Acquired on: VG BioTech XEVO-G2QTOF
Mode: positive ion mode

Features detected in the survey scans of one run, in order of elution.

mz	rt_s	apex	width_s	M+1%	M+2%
510.192	302	1.8e2	2	-	-
554.252	302	1.4e2	1	-	-
143.038	302	2.4e2	6	-	-
756.449	302	2.0e2	2	-	-
345.239	302	2.3e2	1	-	-
170.089	302	1.8e2	2	-	-
127.040	302	1.7e2	2	-	-
128.950	302	2.8e2	5	-	-
437.269	302	1.5e2	1	-	-
225.150	302	1.3e2	1	-	-
123.080	302	1.3e2	3	-	-
665.311	303	1.5e2	1	-	-
839.342	303	1.5e2	2	-	-
171.140	303	1.3e2	1	-	-
608.149	303	1.4e2	2	-	-
757.442	303	2.0e2	1	-	-
171.993	303	1.9e2	1	-	-
666.313	303	1.9e2	1	-	-
665.323	303	1.7e2	2	-	-
756.459	303	3.3e2	3	48	-
155.107	303	2.3e2	2	-	-
147.929	303	1.7e2	2	-	-
142.125	303	2.6e2	1	-	-
139.987	303	1.4e2	3	-	-
535.242	304	3.5e2	2	-	-
534.229	304	2.9e2	1	-	-
583.222	304	2.1e2	2	-	-
479.217	304	1.6e2	4	-	-
422.208	304	1.4e2	4	-	-
381.135	304	3.8e2	3	-	-
665.307	304	3.3e2	1	-	-
569.250	304	3.3e2	4	-	-
608.299	304	1.8e2	3	-	-
186.956	304	2.8e2	3	-	-
757.451	304	2.5e2	1	-	-
753.338	304	2.4e2	1	-	-
171.149	304	1.8e2	1	-	-
428.202	304	1.7e2	2	-	-
159.963	304	1.4e2	2	-	-
432.357	304	1.3e2	1	-	-
184.984	304	2.3e2	1	-	-
125.095	304	2.2e2	3	-	-
186.961	304	1.8e2	3	-	-
624.259	304	1.7e2	4	-	-
552.224	304	1.6e2	1	-	-
739.329	304	1.5e2	3	-	-
567.223	304	2.4e2	1	-	-
171.991	304	1.8e2	1	-	-
181.123	304	1.7e2	3	-	-
738.333	304	1.6e2	3	-	-
455.285	304	1.5e2	4	-	-
569.231	305	2.0e2	4	-	-
739.350	305	1.6e2	3	-	-
592.285	305	1.6e2	3	-	-
590.276	305	3.9e2	3	-	-
224.162	305	3.7e2	3	-	-
381.142	305	2.6e2	2	-	-
535.216	305	1.6e2	2	-	-
163.039	305	1.5e2	2	-	-
143.035	305	1.4e2	3	-	-
123.083	305	1.4e2	3	-	-
182.985	306	2.0e2	3	-	-
188.958	306	2.0e2	3	-	-
607.152	307	3.3e2	2	-	-
225.148	307	1.8e2	3	-	-
510.191	307	1.8e2	4	-	-
111.521	307	1.7e2	3	-	-
142.124	307	2.0e2	1	-	-
191.143	307	1.3e2	1	-	-
567.214	307	3.6e2	1	-	-
169.979	307	3.2e2	4	-	-
469.266	307	1.5e2	3	-	-
89.504	307	1.4e2	2	-	-
449.337	307	1.4e2	1	-	-
625.160	307	3.1e2	1	-	-
568.226	307	1.2e2	3	-	-
237.127	307	4.0e2	2	-	-
511.194	307	2.0e2	1	-	-
211.130	307	1.8e2	2	-	-
607.143	308	3.9e2	1	-	-
325.117	308	1.4e2	3	-	-
147.932	308	1.9e2	4	-	-
574.283	308	1.4e2	2	-	-
139.112	308	1.7e2	1	-	-
509.180	308	4.1e2	1	-	-
527.190	308	3.7e2	4	31	-
154.989	308	1.8e2	1	-	-
405.270	308	1.4e2	3	-	-
149.928	308	1.3e2	8	-	-
237.132	308	3.0e2	1	-	-
153.131	308	1.6e2	1	-	-
169.975	308	3.2e2	5	-	-
237.123	308	2.9e2	1	-	-
90.506	308	2.1e2	2	-	-
190.960	308	1.5e2	1	-	-
345.300	308	1.4e2	1	-	-
186.956	309	2.8e2	2	-	-
525.370	309	2.0e2	2	-	-
163.040	309	1.7e2	3	-	-
549.208	309	1.7e2	2	-	-
607.164	309	1.6e2	1	-	-
255.160	309	1.6e2	1	-	-
677.285	309	1.5e2	4	-	-
451.244	309	1.4e2	2	-	-
169.085	309	3.8e2	3	-	-
128.948	309	3.3e2	1	-	-
509.174	309	2.9e2	1	-	-
423.286	309	2.4e2	1	-	-
155.106	309	2.1e2	3	-	-
181.123	309	1.8e2	2	-	-
441.301	309	1.7e2	2	-	-
190.957	309	1.4e2	2	-	-
102.012	309	2.7e2	2	-	-
98.985	309	1.4e2	1	-	-
186.959	309	2.2e2	3	-	-
459.309	310	1.3e2	2	-	-
171.992	310	1.8e2	4	-	-
209.147	310	1.3e2	1	-	-
171.149	310	2.2e2	1	-	-
423.281	310	2.0e2	1	-	-
373.165	310	1.2e2	1	-	-
551.235	310	2.5e2	2	-	-
576.294	310	2.0e2	3	-	-
186.954	310	1.8e2	2	-	-
453.252	310	1.3e2	1	-	-
527.183	310	2.3e2	2	-	-
591.279	311	2.1e2	2	-	-
154.990	311	1.6e2	4	-	-
139.986	311	1.4e2	12	-	-
224.164	311	3.7e2	9	-	-
149.932	311	1.4e2	2	-	-
538.271	311	1.3e2	2	-	-
211.130	311	1.3e2	3	-	-
510.180	311	2.5e2	2	-	-
551.228	311	2.3e2	3	-	-
184.984	311	2.1e2	1	-	-
163.036	311	1.5e2	2	-	-
267.177	311	1.4e2	2	-	-
157.158	311	1.3e2	1	-	-
366.150	311	1.3e2	1	-	-
139.112	311	1.3e2	7	-	-
569.227	311	1.3e2	2	-	-
169.978	311	3.3e2	2	-	-
143.038	311	3.1e2	3	-	-
255.063	311	2.3e2	3	-	-
527.192	311	2.1e2	2	-	-
182.987	311	2.0e2	4	-	-
223.984	311	1.9e2	2	-	-
573.279	311	2.4e2	1	-	-
147.929	311	1.6e2	3	-	-
611.384	311	2.6e2	4	-	-
128.950	311	2.1e2	2	-	-
574.268	312	2.1e2	1	-	-
510.190	312	1.8e2	2	-	-
443.282	312	1.4e2	2	-	-
188.958	312	1.3e2	4	-	-
130.965	312	2.8e2	1	-	-
491.175	312	2.5e2	2	-	-
607.152	312	3.2e2	2	-	-
325.110	312	3.0e2	3	-	-
128.952	312	1.7e2	4	-	-
481.190	312	1.6e2	2	-	-
195.140	312	1.6e2	2	-	-
591.296	312	2.3e2	1	-	-
171.146	312	1.8e2	2	-	-
267.172	312	1.8e2	2	-	-
739.286	312	1.3e2	2	-	-
611.374	312	4.1e2	2	-	-
186.955	312	3.0e2	3	-	-
145.047	312	1.5e2	6	-	-
481.176	312	1.4e2	1	-	-
625.162	312	2.1e2	2	-	-
576.302	312	2.1e2	4	-	-
111.521	312	1.5e2	1	-	-
535.234	313	3.8e2	3	-	-
163.040	313	1.9e2	2	-	-
130.963	313	1.7e2	6	-	-
487.182	313	1.4e2	2	-	-
163.059	313	1.3e2	3	-	-
169.975	313	2.8e2	19	-	-
199.989	313	1.4e2	8	-	-
142.119	313	1.3e2	3	-	-
224.158	313	1.6e2	8	-	-
128.948	314	2.2e2	4	-	-
612.290	314	2.0e2	3	-	-
170.088	315	3.8e2	5	-	-
277.632	315	3.7e2	2	-	-
265.157	315	3.6e2	5	-	-
330.623	315	2.0e2	5	-	-
125.059	315	1.4e2	13	-	-
776.319	316	3.7e2	6	-	-
574.284	318	1.9e2	8	-	-
509.169	318	1.5e2	4	-	-
510.194	319	1.3e2	5	-	-
90.506	319	1.3e2	6	-	-
469.257	320	2.1e2	11	-	-
528.197	320	1.6e2	3	-	-
325.120	320	1.5e2	3	-	-
143.040	320	1.3e2	3	-	-
381.134	321	3.4e2	4	-	-
185.082	321	2.3e2	3	-	-
625.173	321	1.8e2	3	-	-
415.318	321	1.8e2	4	-	-
451.248	321	4.0e2	4	-	-
433.242	321	1.3e2	4	-	-
342.655	322	2.1e2	6	-	-
415.227	322	1.9e2	4	-	-
807.349	322	2.6e2	3	-	-
1201.447	322	2.6e2	2	85	-
397.131	322	2.4e2	3	-	-
342.158	323	3.4e2	4	-	-
467.243	323	2.3e2	5	-	-
720.323	323	1.8e2	2	-	-
342.220	323	1.7e2	6	-	-
618.249	323	1.7e2	2	-	-
551.220	323	1.6e2	7	-	-
453.270	323	1.4e2	4	-	-
553.242	323	2.5e2	1	-	-
625.153	323	1.3e2	7	-	-
155.106	325	3.3e2	5	-	-
90.506	325	2.4e2	3	-	-
187.098	325	1.8e2	4	-	-
151.077	325	1.5e2	4	-	-
188.956	325	1.4e2	6	-	-
406.285	325	1.3e2	4	-	-
91.501	325	1.3e2	3	-	-
128.950	326	2.2e2	8	-	-
167.071	326	1.4e2	6	-	-
805.331	327	3.0e2	2	-	-
610.308	327	2.8e2	2	53	-
768.372	327	1.9e2	2	-	-
102.010	327	1.5e2	7	-	-
577.296	327	2.5e2	4	-	-
794.360	327	2.4e2	3	-	-
225.148	327	1.6e2	6	-	-
569.249	327	1.4e2	1	-	-
707.382	327	3.0e2	2	-	-
708.365	327	2.9e2	2	-	-
186.957	327	2.0e2	9	-	-
127.039	327	2.0e2	3	-	-
289.162	327	1.7e2	2	-	-
483.311	327	1.6e2	6	-	-
796.373	327	2.4e2	4	-	-
805.365	327	1.8e2	4	-	-
184.983	328	1.5e2	11	-	-
576.304	328	3.4e2	4	-	-
466.272	328	2.6e2	1	-	-
171.101	328	1.8e2	3	-	-
342.227	328	1.8e2	1	-	-
143.038	328	1.7e2	2	-	-
796.386	328	2.1e2	2	70	-
130.968	328	1.6e2	2	-	-
301.183	328	1.3e2	2	-	-
142.123	328	1.6e2	12	-	-
487.192	328	1.3e2	2	-	-
153.127	328	1.9e2	1	-	-
784.391	328	1.6e2	2	-	-
767.404	328	1.5e2	1	-	-
551.215	329	3.3e2	2	-	-
130.005	329	1.8e2	4	-	-
501.319	329	1.6e2	3	-	-
170.086	329	1.6e2	3	-	-
285.183	329	2.8e2	4	-	-
560.314	330	3.9e2	3	-	-
409.175	330	3.7e2	4	39	-
625.214	330	2.0e2	3	-	-
143.042	330	1.7e2	2	-	-
163.041	330	1.2e2	3	-	-
569.245	330	2.8e2	3	-	-
471.274	330	2.7e2	3	-	-
453.274	330	2.6e2	5	-	-
285.188	330	2.3e2	4	-	-
130.009	330	2.2e2	6	-	-
224.170	330	2.0e2	2	-	-
552.222	330	1.8e2	5	-	-
553.235	330	1.6e2	4	-	-
443.313	330	1.5e2	3	-	-
593.315	331	3.2e2	3	-	-
453.254	331	2.2e2	6	-	-
578.315	331	1.8e2	4	-	-
529.180	331	1.3e2	3	-	-
239.181	331	2.9e2	3	-	-
569.225	331	1.8e2	4	-	-
311.199	331	3.2e2	4	-	-
267.174	331	2.0e2	5	-	-
139.111	331	1.7e2	2	-	-
154.991	332	1.5e2	2	-	-
576.290	332	1.3e2	2	-	-
155.104	332	1.9e2	4	-	-
549.209	332	2.9e2	7	-	-
535.226	332	1.2e2	5	-	-
575.291	333	2.7e2	9	-	-
527.189	333	2.7e2	9	-	-
381.132	333	1.7e2	3	-	-
646.291	335	4.1e2	5	-	-
618.261	335	4.1e2	6	28	-
1104.499	335	3.6e2	4	-	-
1166.415	335	2.7e2	5	-	-
1071.509	335	1.5e2	6	-	-
95.084	335	1.3e2	6	-	-
529.192	336	3.2e2	6	-	-
151.073	336	2.2e2	7	-	-
641.195	336	1.6e2	5	-	-
705.347	336	1.2e2	5	-	-
209.151	338	2.2e2	5	-	-
170.086	340	2.8e2	5	-	-
483.309	340	2.6e2	3	-	-
597.240	340	1.7e2	4	-	-
187.059	340	1.3e2	3	-	-
576.297	340	4.0e2	2	42	-
405.284	340	2.5e2	5	-	-
613.252	340	2.3e2	2	-	-
451.267	340	1.9e2	4	-	-
171.148	340	1.3e2	4	-	-
157.121	340	1.6e2	3	-	-
459.155	341	1.3e2	3	-	-
128.947	341	3.1e2	2	-	-
224.165	341	2.7e2	11	-	-
183.141	341	1.5e2	6	-	-
184.984	341	1.8e2	4	-	-
153.126	341	1.8e2	25	-	-
143.042	341	1.3e2	9	-	-
99.080	341	1.3e2	4	-	-
425.306	342	1.3e2	5	-	-
365.146	343	3.8e2	4	-	-
520.294	343	3.7e2	4	-	-
548.326	343	3.3e2	3	-	-
139.113	343	2.0e2	4	-	-
147.930	343	1.6e2	9	-	-
127.041	343	1.3e2	4	-	-
163.060	343	3.4e2	3	-	-
548.332	343	2.3e2	4	-	-
649.235	343	1.8e2	5	-	-
439.268	343	1.8e2	3	-	-
435.250	343	1.5e2	10	-	-
541.220	343	1.4e2	5	-	-
485.246	344	4.2e2	4	-	-
441.284	344	3.1e2	3	-	-
415.329	344	2.4e2	4	-	-
568.232	344	4.2e2	4	-	-
767.373	344	1.7e2	2	-	-
416.316	344	1.3e2	4	-	-
182.983	344	1.2e2	4	-	-
609.178	344	2.4e2	2	-	-
548.308	344	2.4e2	4	-	-
102.011	344	1.4e2	6	-	-
441.312	345	3.8e2	5	-	-
549.210	345	3.6e2	4	-	-
170.090	345	3.7e2	5	-	-
609.166	345	3.3e2	4	-	-
535.245	345	2.2e2	2	-	-
784.417	345	1.8e2	2	-	-
145.046	345	1.5e2	2	-	-
171.145	345	1.4e2	3	-	-
707.374	345	1.4e2	3	-	-
451.260	345	2.8e2	4	-	-
531.199	345	2.8e2	4	-	-
186.955	345	2.2e2	4	-	-
442.308	345	2.0e2	3	-	-
142.121	345	1.7e2	2	-	-
190.957	345	1.6e2	2	-	-
470.276	345	1.3e2	4	-	-
112.017	345	4.3e2	4	-	-
130.007	345	3.4e2	4	-	-
130.966	345	2.0e2	6	-	-
139.988	345	1.9e2	3	-	-
558.281	345	1.9e2	2	-	-
381.129	345	1.8e2	2	-	-
139.111	346	2.9e2	8	-	-
590.283	346	2.4e2	3	-	-
128.951	346	2.2e2	8	-	-
558.292	346	2.0e2	3	-	-
171.991	346	1.3e2	2	-	-
568.223	346	3.2e2	2	-	-
577.302	346	1.8e2	3	-	-
602.249	346	1.7e2	2	-	-
157.123	346	1.5e2	2	-	-
110.019	346	2.9e2	4	-	-
130.963	346	2.0e2	2	-	-
381.138	346	1.9e2	1	-	-
470.258	347	3.5e2	4	-	-
434.240	347	1.9e2	2	-	-
188.957	347	1.4e2	8	-	-
535.225	347	1.3e2	4	-	-
441.292	347	1.6e2	3	-	-
239.165	347	1.4e2	9	-	-
595.385	348	2.1e2	2	-	-
597.208	348	1.3e2	4	-	-
295.228	348	1.2e2	2	-	-
551.231	348	3.5e2	9	-	-
169.978	348	2.8e2	2	-	-
534.219	348	1.6e2	3	-	-
184.983	348	1.3e2	2	-	-
171.098	348	2.9e2	9	-	-
973.543	350	3.9e2	9	-	-
584.257	350	2.1e2	6	-	-
532.336	350	1.9e2	9	-	-
983.377	350	1.3e2	7	-	-
151.075	353	4.2e2	9	-	-
107.085	353	3.7e2	7	-	-
